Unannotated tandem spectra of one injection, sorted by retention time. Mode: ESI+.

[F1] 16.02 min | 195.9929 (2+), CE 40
strong (>30%): 155.9742 102.9482 143.9746 125.9643 68.9427 178.9910
medium (5-30%): 67.9350 144.9826 149.9614 103.9561 51.9402 167.9727 84.9372 118.5668

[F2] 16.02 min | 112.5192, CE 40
strong (>30%): 98.0073 89.0018
medium (5-30%): 92.0753 107.0128 99.0059 96.9891
weak (<5%): 50.0255

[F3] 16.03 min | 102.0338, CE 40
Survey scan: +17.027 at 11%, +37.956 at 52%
strong (>30%): 60.0447
medium (5-30%): 59.0606 61.0397 61.0479

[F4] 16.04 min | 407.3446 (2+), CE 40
strong (>30%): 184.0733 86.0964 264.2676 124.9996
medium (5-30%): 57.0700 478.3269 98.9840 447.9520 290.4252 80.7586 634.5486 450.1953 118.0468 282.7502

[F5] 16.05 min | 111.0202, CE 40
strong (>30%): 97.0097 88.0042
medium (5-30%): 98.0073 106.0147 92.0772

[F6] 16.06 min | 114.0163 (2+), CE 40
strong (>30%): 99.0061 90.0007 91.0006 100.0060 83.0606 119.9573
medium (5-30%): 80.0344 71.0291 121.9567 74.0602 92.0827 123.9647 73.0763 96.0810

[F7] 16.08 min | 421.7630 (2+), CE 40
strong (>30%): 86.0964 506.3633 124.9996 184.0735
medium (5-30%): 163.0160 71.0730 189.0061 174.9904 507.3621 337.1653 131.0001 140.9842 142.9993 155.0002

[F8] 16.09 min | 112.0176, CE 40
strong (>30%): 97.0096 98.0073 89.0021
medium (5-30%): 88.0044 99.0065

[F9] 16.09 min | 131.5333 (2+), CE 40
strong (>30%): 97.0095 88.0043
medium (5-30%): 98.0072 99.5120 115.9638 106.0146 133.9744 89.0020 108.5174 116.9719 100.5099
weak (<5%): 117.9594 97.5115 107.0124

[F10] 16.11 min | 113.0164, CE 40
strong (>30%): 98.0073 89.0021
medium (5-30%): 99.0061 90.0009 94.9596

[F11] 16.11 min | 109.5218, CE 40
strong (>30%): 87.0039 74.9976 96.0094
medium (5-30%): 84.0030 98.0134 69.0449 71.9404 65.9924 72.9372 86.0065
weak (<5%): 68.0496 77.9987

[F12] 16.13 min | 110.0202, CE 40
strong (>30%): 97.0095 87.0040 88.0041
medium (5-30%): 96.0091 69.0447

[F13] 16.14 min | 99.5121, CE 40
strong (>30%): 72.0445 56.0497 57.0451 58.0655

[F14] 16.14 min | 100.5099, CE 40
strong (>30%): 60.0447
medium (5-30%): 59.0607

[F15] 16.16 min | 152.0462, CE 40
strong (>30%): 97.0095 88.0040
medium (5-30%): 98.0072 115.9638 89.0018 133.9744 111.0202 116.9719 106.0146 117.9593 138.9797 78.9988
weak (<5%): 100.0140 135.9696

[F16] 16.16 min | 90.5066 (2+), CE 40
strong (>30%): 92.0767 151.2712 58.5652 131.1691 88.6358 169.7872 51.6618 137.3173 60.7982 50.6501 87.3356

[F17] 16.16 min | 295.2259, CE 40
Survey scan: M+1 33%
strong (>30%): 219.2536 52.9050 223.9675 161.9466

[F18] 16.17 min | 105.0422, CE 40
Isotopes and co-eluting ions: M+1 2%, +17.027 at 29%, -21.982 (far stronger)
strong (>30%): 64.0160 105.0449
medium (5-30%): 96.0444 58.0653

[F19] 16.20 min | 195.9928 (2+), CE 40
strong (>30%): 155.9742 125.9643 102.9482 68.9427 149.9608 178.9900
medium (5-30%): 143.9747 118.9428 67.9348 51.9405 84.9377 131.9502 83.0488 85.9454

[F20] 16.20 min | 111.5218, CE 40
strong (>30%): 97.0096 88.0042 98.0070
medium (5-30%): 89.0018 106.0147

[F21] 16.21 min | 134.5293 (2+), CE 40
strong (>30%): 99.0060 90.0007 100.0058 91.0006
medium (5-30%): 101.5085 119.9571 102.5086 137.9675 108.0114 110.5142 121.9572 109.0112 139.9671 120.9652

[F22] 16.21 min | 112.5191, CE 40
strong (>30%): 98.0073 89.0020
medium (5-30%): 99.0064
weak (<5%): 72.9445 59.9348

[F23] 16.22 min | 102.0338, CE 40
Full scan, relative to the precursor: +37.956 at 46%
strong (>30%): 60.0447
medium (5-30%): 59.0606 61.0397 61.0479

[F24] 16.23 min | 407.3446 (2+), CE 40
strong (>30%): 184.0730 86.0962
medium (5-30%): 264.2693 124.9997 82.0651 149.0228 57.0701 326.8601 189.0040 769.7303 287.4896 314.4831 86.0176 563.0771

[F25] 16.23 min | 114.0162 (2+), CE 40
strong (>30%): 99.0059 83.0605 100.0058 91.0007 74.0599 90.0009
medium (5-30%): 71.0292 108.0111 119.9573 54.0341 120.9650 69.0702 99.5081 121.9663

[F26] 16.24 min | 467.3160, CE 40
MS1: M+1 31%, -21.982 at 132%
strong (>30%): 467.3129
medium (5-30%): 82.9935 149.9085 136.8422 67.9962 115.9170

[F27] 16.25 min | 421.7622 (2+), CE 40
strong (>30%): 86.0964 506.3626 184.0733 71.0731 124.9998
medium (5-30%): 189.0050 337.1672 174.9892 131.0003 92.0762 507.3712 203.0212 98.9840 755.7153

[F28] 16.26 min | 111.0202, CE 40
strong (>30%): 97.0096 88.0042
medium (5-30%): 98.0074 106.0150 89.0017 87.0040 57.9352
weak (<5%): 60.9181

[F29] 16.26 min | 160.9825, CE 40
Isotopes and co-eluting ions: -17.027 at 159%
strong (>30%): 120.0554 87.0738

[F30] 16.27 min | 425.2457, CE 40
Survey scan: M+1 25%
strong (>30%): 86.0964 176.9855 118.9672 379.2194 216.8107 79.9109 51.9983 130.9996

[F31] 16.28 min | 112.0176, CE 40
strong (>30%): 98.0074 88.0040 97.0095 89.0021
medium (5-30%): 106.0150

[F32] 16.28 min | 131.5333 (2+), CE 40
strong (>30%): 97.0096 88.0041
medium (5-30%): 98.0072 99.5121 115.9638 89.0018 133.9744 106.0146 108.5174 116.9719 100.5099 117.9593 97.5113
weak (<5%): 138.9798

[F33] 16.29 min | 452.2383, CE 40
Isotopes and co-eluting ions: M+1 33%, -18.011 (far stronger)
strong (>30%): 77.0417 452.2377 93.0368 79.0210 91.0575
medium (5-30%): 59.0315 75.0262 61.0108 95.0162 442.1066 426.8463 290.1008 105.0734 106.9075

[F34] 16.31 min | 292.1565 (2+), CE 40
strong (>30%): 194.9623 522.8066 67.3930 258.8314 81.5857 192.4034 149.0229 188.7846

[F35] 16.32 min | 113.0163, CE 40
strong (>30%): 98.0073 89.0021
medium (5-30%): 80.8498 110.6719

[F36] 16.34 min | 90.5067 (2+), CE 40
strong (>30%): 116.9154 139.0550 155.3092 70.2047 155.2956 155.1449 107.5890 87.0483 60.0572 144.6750 52.8683 54.9168 97.5223 63.0359

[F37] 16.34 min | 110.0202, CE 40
strong (>30%): 97.0095 87.0038 88.0042
medium (5-30%): 106.0146 96.0095

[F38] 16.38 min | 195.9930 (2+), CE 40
strong (>30%): 155.9743 92.0760 125.9642 143.9748 68.9428
medium (5-30%): 102.9483 126.9719 51.9402 178.9910 153.9595 140.9516 87.8692 91.7943 131.9510

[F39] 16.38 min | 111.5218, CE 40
strong (>30%): 97.0096 88.0043 98.0069 89.0021
medium (5-30%): 106.0146 78.9730

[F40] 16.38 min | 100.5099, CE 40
strong (>30%): 60.0447
medium (5-30%): 59.0607

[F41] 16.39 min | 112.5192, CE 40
strong (>30%): 98.0072 89.0021
medium (5-30%): 83.0603 107.0124 99.0064
weak (<5%): 67.8859

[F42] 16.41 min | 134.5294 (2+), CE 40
strong (>30%): 99.0059 100.0058 90.0007 91.0006
medium (5-30%): 101.5087 119.9572 102.5086 137.9674 108.0113 110.5141 121.9570 120.9650 99.5079 139.9671

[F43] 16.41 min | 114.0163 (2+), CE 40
strong (>30%): 83.0605 99.0059 100.0057 90.0008 119.9573
medium (5-30%): 91.0008 71.0291 74.0602 121.9571 121.9656 137.9675 60.0441 71.9506 101.5089

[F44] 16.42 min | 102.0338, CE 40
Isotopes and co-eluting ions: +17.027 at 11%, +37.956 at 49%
strong (>30%): 60.0447
medium (5-30%): 59.0607 61.0398
weak (<5%): 61.0479

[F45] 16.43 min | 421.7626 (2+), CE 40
strong (>30%): 86.0962 149.0228 506.3613 124.9997
medium (5-30%): 184.0733 71.0733 189.0052 337.1672 131.0001 163.0152 174.9892 71.0856 140.9842 507.3627

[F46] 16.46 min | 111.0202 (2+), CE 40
strong (>30%): 97.0096 88.0043 115.9639
medium (5-30%): 98.0070 106.0146 88.5030 87.0040 89.0019 133.9744 92.0845 99.5121 116.9722
weak (<5%): 170.5859 51.5861

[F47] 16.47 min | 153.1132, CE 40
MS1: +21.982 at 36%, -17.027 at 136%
strong (>30%): 98.0072 89.0021 97.0096 88.0041
medium (5-30%): 117.9594 115.9638 135.9697 112.0177 133.9745 107.0124 118.9676 99.0059 90.0007 100.0139

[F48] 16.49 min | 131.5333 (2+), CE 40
strong (>30%): 97.0095 88.0043
medium (5-30%): 98.0072 99.5121 115.9638 89.0021 106.0146 108.5174 133.9745 116.9720 100.5100 97.5115
weak (<5%): 138.9796 117.9594

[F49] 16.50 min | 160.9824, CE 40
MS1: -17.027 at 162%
strong (>30%): 120.0558 92.0763
medium (5-30%): 132.0925 83.0412

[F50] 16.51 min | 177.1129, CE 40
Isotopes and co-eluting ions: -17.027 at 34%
strong (>30%): 92.0757 177.1138 118.0861 148.0866 94.9007 153.9362 71.9104 137.0566
medium (5-30%): 56.0607

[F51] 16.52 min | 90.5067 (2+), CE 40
strong (>30%): 92.0820 67.6246 50.0349 68.1963 135.4560 51.8680 55.1390 65.9986 63.2400 58.0313

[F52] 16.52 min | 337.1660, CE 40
strong (>30%): 92.0835 107.0884 67.0545 81.0701 189.9634 67.0968 145.8450

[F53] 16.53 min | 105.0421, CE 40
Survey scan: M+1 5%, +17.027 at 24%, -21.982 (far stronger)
strong (>30%): 64.0159 105.0450
medium (5-30%): 58.0655 60.0810 66.8934

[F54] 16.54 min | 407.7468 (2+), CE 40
strong (>30%): 184.0732 86.0967 124.9998
medium (5-30%): 264.2692 57.0702 82.0651 478.3256 154.6041 265.2730 288.3754 426.1155 595.1768 60.0809 56.7426

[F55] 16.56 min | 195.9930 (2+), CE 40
strong (>30%): 155.9745 102.9482 125.9636 68.9427 143.9741 67.9350 178.9898
medium (5-30%): 51.9404 149.9616 167.9718 172.9780 81.6948 84.9375 363.0491

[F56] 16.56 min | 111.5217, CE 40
strong (>30%): 97.0096 88.0041 98.0070
medium (5-30%): 89.0018 92.0773

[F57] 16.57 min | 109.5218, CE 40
strong (>30%): 87.0039 74.9978
medium (5-30%): 96.0093 84.0030 98.0137 69.0447 71.9401 86.0066
weak (<5%): 77.9986 72.9372 65.9924

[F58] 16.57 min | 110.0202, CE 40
strong (>30%): 97.0097 88.0042 87.0039
medium (5-30%): 74.9978

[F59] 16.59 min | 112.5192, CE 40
strong (>30%): 98.0072 89.0020
medium (5-30%): 99.0060 88.5032 89.5017 97.1752

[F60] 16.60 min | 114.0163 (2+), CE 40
strong (>30%): 99.0059 71.0291 100.0055 90.0006 74.0600 91.0007 121.9662
medium (5-30%): 83.0603 119.9573 101.5086 80.0343 139.9672 73.0760 137.9673

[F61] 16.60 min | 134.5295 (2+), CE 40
strong (>30%): 99.0060 100.0058 90.0006 91.0005
medium (5-30%): 101.5085 102.5082 119.9569 137.9674 108.0112 110.5140 121.9566 120.9652 111.5137 139.9670

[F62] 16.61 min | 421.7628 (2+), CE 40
strong (>30%): 86.0963 506.3611 124.9997
medium (5-30%): 184.0734 71.0729 507.3590 189.0052 131.0000 163.0153 142.9998 337.1651 98.9841 174.9895 203.0195

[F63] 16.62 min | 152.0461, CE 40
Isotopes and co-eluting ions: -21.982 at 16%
strong (>30%): 97.0095 88.0042
medium (5-30%): 98.0072 115.9638 89.0020 133.9744 111.0201 106.0146 116.9720 117.9593 78.9987 100.0141 138.9797
weak (<5%): 112.0177

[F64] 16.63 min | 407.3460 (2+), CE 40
strong (>30%): 184.0735 86.0964 264.2692 124.9997
medium (5-30%): 82.0648 98.9841 57.0700 67.0543 759.5574 411.7738 696.5812 326.0056 69.0702 334.7590

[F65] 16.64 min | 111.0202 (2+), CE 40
strong (>30%): 97.0095 88.0042 115.9639
medium (5-30%): 98.0073 106.0146 87.0041 133.9740 117.9590 127.7489 104.4814 93.8155 82.5406
weak (<5%): 82.9283

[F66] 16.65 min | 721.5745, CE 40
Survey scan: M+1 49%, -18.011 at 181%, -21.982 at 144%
strong (>30%): 184.0733 721.5768 397.2734 92.0762 86.0966
medium (5-30%): 124.9998 185.9365 658.7991 84.8840 468.8203 89.9243 194.2129

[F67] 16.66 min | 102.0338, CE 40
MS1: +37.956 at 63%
strong (>30%): 60.0447
medium (5-30%): 59.0606 61.0398 61.0479

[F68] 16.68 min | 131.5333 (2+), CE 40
strong (>30%): 97.0095 88.0040
medium (5-30%): 99.5120 98.0072 115.9637 108.5174 106.0146 133.9744 89.0021 116.9719 100.5099
weak (<5%): 117.9594 138.9797 97.5114

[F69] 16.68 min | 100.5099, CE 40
strong (>30%): 60.0447
medium (5-30%): 59.0606

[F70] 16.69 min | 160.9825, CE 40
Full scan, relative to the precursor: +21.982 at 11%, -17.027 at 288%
strong (>30%): 120.0558 132.9907 119.0603 129.9730 98.0073

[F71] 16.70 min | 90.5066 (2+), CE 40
strong (>30%): 172.1600 80.1539 94.6994 129.2592 86.6415 52.3479 69.4850

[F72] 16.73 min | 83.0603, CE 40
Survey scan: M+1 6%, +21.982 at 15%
strong (>30%): 83.0606
medium (5-30%): 56.0497

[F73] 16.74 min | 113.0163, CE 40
strong (>30%): 98.0073 99.0057 89.0017
medium (5-30%): 100.5095 64.3439 79.1517 73.5262 101.3211 68.7152

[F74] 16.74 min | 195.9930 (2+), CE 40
strong (>30%): 155.9743 149.9616 68.9428 92.0832 125.9636 102.9482 119.9512 178.9910
medium (5-30%): 51.9403 144.9828 143.9746 126.9724 61.8164 367.6029

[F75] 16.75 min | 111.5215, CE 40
strong (>30%): 97.0095 88.0044 98.0070
medium (5-30%): 89.0017 106.0151 107.0953

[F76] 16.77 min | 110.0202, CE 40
strong (>30%): 97.0096 87.0040 88.0040
medium (5-30%): 77.9988

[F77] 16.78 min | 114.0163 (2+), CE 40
strong (>30%): 74.0599 99.0060 91.0009 100.0059 90.0009 71.0291
medium (5-30%): 171.6842 80.0343 145.6071 137.9668 117.2208 83.8304 159.4107 128.6890

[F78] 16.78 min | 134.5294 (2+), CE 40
strong (>30%): 99.0060 100.0055 90.0005 91.0004 101.5086
medium (5-30%): 119.9569 110.5138 102.5083 108.0112 137.9673 121.9566 111.5135 139.9674 109.0111

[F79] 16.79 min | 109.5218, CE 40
strong (>30%): 87.0039
medium (5-30%): 96.0094 74.9975 98.0135 84.0029 69.0449 71.9404
weak (<5%): 77.9983 86.0066 72.9369 93.0446 82.0652

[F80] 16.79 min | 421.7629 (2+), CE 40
strong (>30%): 86.0964 506.3632
medium (5-30%): 189.0050 184.0733 507.3657 124.9997 71.0729 163.0151 337.1659 174.9901 95.0856 131.0001 154.9996 98.9845

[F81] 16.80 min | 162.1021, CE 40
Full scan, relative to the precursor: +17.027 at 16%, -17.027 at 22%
strong (>30%): 162.1022 132.9908
medium (5-30%): 122.0716 120.0554 121.0755 114.9799 81.9514

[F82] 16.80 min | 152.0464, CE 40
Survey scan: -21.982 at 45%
strong (>30%): 97.0095 88.0042
medium (5-30%): 115.9637 98.0071 111.0201 89.0020 133.9744 116.9718 106.0146 78.9988 138.9797 117.9593 112.0177
weak (<5%): 100.0141

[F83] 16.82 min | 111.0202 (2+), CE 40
strong (>30%): 97.0097 88.0042
medium (5-30%): 98.0073 115.9638 87.0041 99.5125 89.0022 154.6973 55.2845 157.6044 216.5414 114.4851

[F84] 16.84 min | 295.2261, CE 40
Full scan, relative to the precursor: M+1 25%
strong (>30%): 63.9177 82.5033 70.2142

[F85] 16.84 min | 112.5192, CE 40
strong (>30%): 98.0070
medium (5-30%): 89.0021 98.0395 55.0503

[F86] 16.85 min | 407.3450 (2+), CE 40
strong (>30%): 184.0733 86.0966 124.9999
medium (5-30%): 264.2695 57.0700 478.3250 583.1666 453.0592 89.4946 119.7425 81.4205 68.6698 68.1738 119.0410

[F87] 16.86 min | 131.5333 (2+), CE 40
strong (>30%): 97.0096 88.0043 99.5121
medium (5-30%): 98.0072 115.9638 108.5175 106.0147 133.9745 89.0019 116.9720 100.5100 111.0202
weak (<5%): 78.9989 117.9595

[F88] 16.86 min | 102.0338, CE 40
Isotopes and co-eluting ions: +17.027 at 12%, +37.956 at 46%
strong (>30%): 60.0447
medium (5-30%): 59.0607 61.0479
weak (<5%): 61.0398

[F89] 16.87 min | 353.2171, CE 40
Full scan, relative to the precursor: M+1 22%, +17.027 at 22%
strong (>30%): 230.1398 148.0863
medium (5-30%): 92.0836 124.0868 219.7954 218.7983 158.9377

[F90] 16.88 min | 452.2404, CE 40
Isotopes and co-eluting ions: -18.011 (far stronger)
strong (>30%): 77.0417 452.2373 365.2708 93.0368 152.8054 204.2380

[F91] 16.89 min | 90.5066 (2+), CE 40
strong (>30%): 119.0370 137.2465 63.5435 63.5824 69.8985 119.0286 103.3805 175.7018 82.0180 79.5234 85.7322 80.1520

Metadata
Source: Canis lupus familiaris
Mass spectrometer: Thermo Q Exactive Orbitrap
Material: serum
This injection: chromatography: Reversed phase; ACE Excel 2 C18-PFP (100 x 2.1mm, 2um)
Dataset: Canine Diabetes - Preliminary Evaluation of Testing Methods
